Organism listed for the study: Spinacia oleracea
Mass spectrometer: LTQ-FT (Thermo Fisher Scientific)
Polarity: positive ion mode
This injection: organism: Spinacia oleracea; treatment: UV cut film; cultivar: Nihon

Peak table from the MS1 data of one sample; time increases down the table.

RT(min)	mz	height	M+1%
20.81	552.840	2.2e4	-
20.81	642.241	1.6e4	-
20.81	1138.502	1.2e4	111
20.88	810.387	1.6e4	32
20.91	540.948	2.2e4	-
20.91	643.370	1.9e4	-
20.91	381.036	1.0e4	-
20.91	982.365	9.5e3	96
20.94	551.854	7.8e3	-
20.98	924.415	1.6e4	-
20.98	425.279	1.6e4	-
20.98	536.271	1.2e4	-
20.98	924.766	1.1e4	-
20.98	345.542	8.8e3	-
21.01	982.065	3.1e4	-
21.01	924.356	3.0e4	-
21.01	981.814	2.7e4	-
21.01	691.073	2.7e4	-
21.01	1208.463	2.7e4	-
21.01	1122.287	2.7e4	-
21.01	1047.199	2.6e4	139
21.01	614.287	2.5e4	-
21.01	982.251	2.3e4	-
21.01	924.180	2.2e4	-
21.01	789.794	2.0e4	-
21.01	1047.260	2.0e4	167
21.01	591.172	1.9e4	-
21.01	1121.932	1.8e4	123
21.01	670.293	1.7e4	-
21.01	873.115	1.7e4	-
21.01	502.600	1.6e4	-
21.01	921.420	1.5e4	-
21.01	1105.689	1.4e4	-
21.01	924.647	1.3e4	-
21.01	1121.857	1.3e4	-
21.01	394.902	1.3e4	-
21.01	656.221	1.3e4	-
21.01	460.716	1.3e4	-
21.01	1048.336	9.3e3	103
21.04	1047.736	3.0e4	-
21.04	924.236	2.7e4	-
21.04	425.093	2.6e4	-
21.04	924.299	2.5e4	-
21.04	924.472	2.1e4	-
21.04	552.863	2.0e4	-
21.04	1208.233	2.0e4	-
21.04	1122.502	1.9e4	-
21.04	1208.387	1.8e4	-
21.04	1047.801	1.8e4	-
21.04	981.879	1.7e4	-
21.04	1124.686	1.5e4	-
21.04	873.058	1.4e4	-
21.04	924.117	1.4e4	-
21.04	873.003	1.3e4	-
21.04	1208.542	1.2e4	-
21.04	872.944	9.6e3	-
21.04	833.239	8.5e3	-
21.04	1048.533	7.8e3	-
21.08	445.135	2.5e4	-
21.08	642.241	2.3e4	-
21.08	1309.083	1.7e4	-
21.08	924.589	1.5e4	-
21.08	394.910	9.3e3	-
21.11	982.317	3.1e4	-
21.11	614.295	2.4e4	-
21.11	611.289	1.8e4	-
21.11	786.283	1.7e4	-
21.11	502.607	1.5e4	-
21.11	425.284	1.5e4	-
21.14	350.117	2.3e4	18
21.14	236.184	2.1e4	-
21.14	1047.274	2.0e4	168
21.14	817.326	1.6e4	-
21.14	681.273	1.2e4	-
21.14	742.934	9.7e3	-
21.14	743.024	9.4e3	-
21.17	614.270	2.3e4	-
21.17	691.051	2.1e4	-
21.17	552.846	1.8e4	-
21.17	789.778	1.7e4	-
21.17	982.003	1.7e4	-
21.17	425.270	1.3e4	-
21.17	924.533	9.9e3	-
21.17	309.998	9.9e3	-
21.17	308.001	9.7e3	-
21.17	817.528	8.8e3	-
21.17	1078.748	8.4e3	-
21.20	591.171	1.4e4	-
21.20	817.427	1.3e4	-
21.20	743.388	1.3e4	-
21.20	817.128	1.0e4	-
21.20	656.221	9.8e3	-
21.23	1201.386	3.0e4	47
21.23	502.574	1.3e4	-
21.23	460.696	1.3e4	-
21.23	425.260	1.2e4	-
21.23	681.356	1.0e4	-
21.23	519.244	9.8e3	-
21.23	817.226	9.6e3	-
21.26	995.269	2.9e4	59
